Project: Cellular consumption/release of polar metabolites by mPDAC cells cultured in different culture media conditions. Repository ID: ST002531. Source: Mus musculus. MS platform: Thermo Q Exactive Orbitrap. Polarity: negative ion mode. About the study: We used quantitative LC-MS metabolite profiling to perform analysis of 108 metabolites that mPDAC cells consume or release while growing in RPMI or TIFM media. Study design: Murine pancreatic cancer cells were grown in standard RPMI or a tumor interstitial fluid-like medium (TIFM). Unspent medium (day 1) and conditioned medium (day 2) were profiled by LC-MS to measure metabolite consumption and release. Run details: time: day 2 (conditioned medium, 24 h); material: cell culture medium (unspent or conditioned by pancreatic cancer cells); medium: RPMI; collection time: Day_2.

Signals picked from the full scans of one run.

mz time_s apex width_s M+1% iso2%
176.458 491 4.8e4 15 - -
687.955 491 4.7e4 7 - -
340.997 491 4.6e4 19 - -
85.169 491 4.5e4 12 - -
345.181 491 4.1e4 13 - -
104.413 491 4.0e4 18 - -
93.443 491 3.9e4 9 - -
90.447 491 3.3e4 11 - -
71.795 491 3.2e4 18 - -
75.796 491 3.1e4 16 - -
70.628 491 2.8e4 8 - -
198.036 492 1.5e5 19 - -
188.094 492 1.3e5 32 - -
222.052 492 8.2e4 16 - -
166.995 492 6.5e4 14 - -
423.942 492 6.5e4 12 - -
98.798 492 6.1e4 9 - -
340.914 492 6.0e4 12 - -
115.956 492 5.9e4 8 - -
89.206 492 5.7e4 15 - -
165.602 492 5.6e4 9 - -
149.317 492 5.6e4 14 - -
98.799 492 5.5e4 13 - -
92.471 492 5.5e4 16 - -
287.174 492 5.5e4 18 - -
360.119 492 5.4e4 12 - -
137.958 492 5.4e4 12 - -
271.321 492 5.4e4 12 - -
74.204 492 5.4e4 16 - -
107.594 492 5.2e4 13 - -
98.768 492 5.2e4 11 - -
216.295 492 5.2e4 19 - -
85.176 492 4.9e4 8 - -
138.009 492 4.6e4 11 - -
74.206 492 4.5e4 19 - -
81.552 492 4.5e4 11 - -
115.921 492 4.3e4 19 - -
108.137 492 4.3e4 9 - -
119.946 492 4.3e4 18 - -
115.603 492 4.2e4 20 - -
256.238 492 4.1e4 31 - -
541.271 492 3.9e4 19 - -
111.491 492 3.9e4 12 - -
74.222 492 3.7e4 19 - -
72.391 492 3.6e4 13 - -
74.185 492 3.5e4 11 - -
157.086 493 1.6e5 13 - -
359.137 493 1.2e5 13 - -
202.050 493 1.0e5 17 - -
321.121 493 9.7e4 14 - -
423.933 493 8.0e4 20 - -
335.008 493 7.9e4 9 - -
262.051 493 7.4e4 19 - -
87.009 493 7.3e4 11 - -
256.743 493 7.0e4 14 - -
259.050 493 6.9e4 18 - -
245.161 493 6.1e4 7 - -
311.171 493 6.0e4 84 - -
98.788 493 5.7e4 6 - -
323.050 493 5.6e4 20 - -
184.705 493 5.2e4 11 - -
523.383 493 5.2e4 19 - -
85.187 493 4.0e4 16 - -
394.213 494 1.9e5 24 - -
321.096 494 1.3e5 12 - -
156.054 494 1.2e5 14 - -
156.106 494 1.1e5 13 - -
381.120 494 9.1e4 15 - -
242.043 494 8.1e4 18 - -
80.966 494 3.8e4 9 - -
469.728 494 3.4e4 8 - -
255.235 495 2.0e5 99 - -
105.020 495 1.4e5 12 - -
273.103 495 1.3e5 11 - -
96.986 495 9.2e4 80 - -
335.149 495 5.8e4 16 - -
149.047 495 4.4e4 7 - -
503.104 496 1.2e5 22 - -
269.096 496 9.9e4 9 - -
507.194 496 7.2e4 6 - -
293.178 496 6.0e4 52 - -
284.027 496 5.4e4 13 - -
115.953 496 4.1e4 7 - -
321.172 498 1.0e5 6 - -
189.078 498 6.2e4 26 - -
502.107 498 5.1e4 10 - -
156.028 498 4.7e4 6 - -
262.107 498 4.0e4 8 - -
464.099 498 3.9e4 5 - -
328.167 498 3.8e4 7 - -
149.995 498 2.8e4 8 - -
156.088 499 1.4e5 5 - -
242.105 499 6.1e4 25 - -
77.015 499 4.9e4 45 - -
468.257 499 3.1e4 10 - -
187.063 499 3.1e4 22 - -
106.004 499 2.2e4 12 - -
132.869 499 2.0e4 24 - -
156.058 500 7.4e4 10 - -
225.073 500 4.3e4 10 - -
94.972 500 3.0e4 16 - -
339.203 500 3.0e4 17 - -
164.037 500 2.4e4 12 - -
173.058 501 1.1e5 11 - -
301.128 501 8.5e4 12 - -
495.118 501 6.8e4 25 - -
234.057 501 4.6e4 12 - -
173.047 501 2.7e4 35 - -
397.999 501 1.9e4 8 - -
416.010 502 2.0e5 17 22 12
354.035 502 1.7e5 12 - -
276.014 502 1.1e5 18 - -
135.046 502 6.1e4 37 - -
172.994 502 3.1e4 7 - -
401.046 502 2.7e4 7 - -
133.993 502 2.7e4 39 - -
297.156 502 2.6e4 19 - -
450.265 502 2.3e4 7 - -
415.014 504 5.5e4 13 - -
432.012 504 2.1e4 5 - -
135.946 505 9.1e4 31 - -
192.913 505 7.0e4 35 - -
511.998 505 4.9e4 13 - -
94.973 505 2.9e4 10 - -
113.000 505 2.9e4 13 - -
102.057 506 1.0e5 98 - -
196.905 506 5.7e4 30 - -
294.024 506 5.4e4 16 - -
302.675 506 2.9e4 10 - -
146.047 506 2.3e4 22 - -
493.987 507 4.1e4 14 - -
412.095 507 2.5e4 28 - -
137.025 507 2.1e4 21 - -
302.003 508 5.9e4 18 - -
172.951 508 4.9e4 13 - -
127.949 508 2.2e4 31 - -
523.375 508 2.0e4 21 - -
272.885 510 2.4e5 35 - -
195.907 510 2.2e5 35 10 -
137.942 510 4.2e4 18 - -
94.989 510 3.6e4 14 - -
104.004 510 2.6e4 6 - -
349.727 510 2.3e4 10 - -
307.020 510 2.3e4 6 - -
102.857 510 1.9e4 8 - -
499.153 510 1.9e4 19 - -
411.093 511 9.4e4 27 - -
273.885 511 5.9e4 31 - -
136.045 511 4.9e4 5 - -
115.004 511 3.2e4 5 - -
406.906 511 2.4e4 30 - -
233.926 512 1.3e5 30 - -
344.130 512 8.0e4 16 - -
211.051 512 7.3e4 13 - -
137.988 512 4.5e4 17 - -
362.061 512 4.0e4 14 - -
186.108 512 3.4e4 7 - -
485.137 512 2.7e4 27 - -
343.134 512 2.3e4 13 - -
385.017 512 2.1e4 6 - -
423.940 512 2.0e4 16 - -
370.872 513 5.6e4 27 - -
274.883 513 3.6e4 28 - -
220.938 513 2.7e4 34 - -
335.015 513 2.2e4 7 - -
242.054 514 6.9e4 16 - -
143.036 514 5.2e4 24 - -
184.090 514 4.9e4 13 - -
175.956 514 2.1e4 29 - -
361.010 516 1.1e5 15 17 -
71.014 516 3.3e4 17 - -
447.177 516 2.0e4 12 - -
113.025 517 7.1e4 14 - -
136.045 517 4.6e4 8 - -
438.988 517 3.0e4 18 - -
277.934 517 2.0e4 27 - -
116.960 517 1.9e4 29 - -
181.083 518 2.3e5 11 - -
179.058 518 2.1e5 17 8 -
350.863 518 4.8e4 29 - -
286.061 518 4.7e4 13 - -
159.042 518 4.4e4 10 - -
217.032 518 4.0e4 15 - -
120.058 518 4.0e4 10 - -
237.952 518 3.4e4 29 - -
470.155 518 3.3e4 15 - -
300.103 518 2.8e4 7 - -
434.031 518 2.7e4 12 - -
204.915 518 2.0e4 31 - -
308.998 519 1.5e5 12 13 -
334.995 519 5.2e4 10 - -
101.025 519 4.2e4 25 - -
91.031 519 3.6e4 7 - -
421.001 519 3.5e4 12 - -
294.906 519 3.2e4 12 - -
119.036 519 3.1e4 13 - -
190.074 519 2.6e4 7 - -
159.561 519 2.4e4 23 - -
315.096 519 2.1e4 7 - -
164.040 521 1.3e5 13 - -
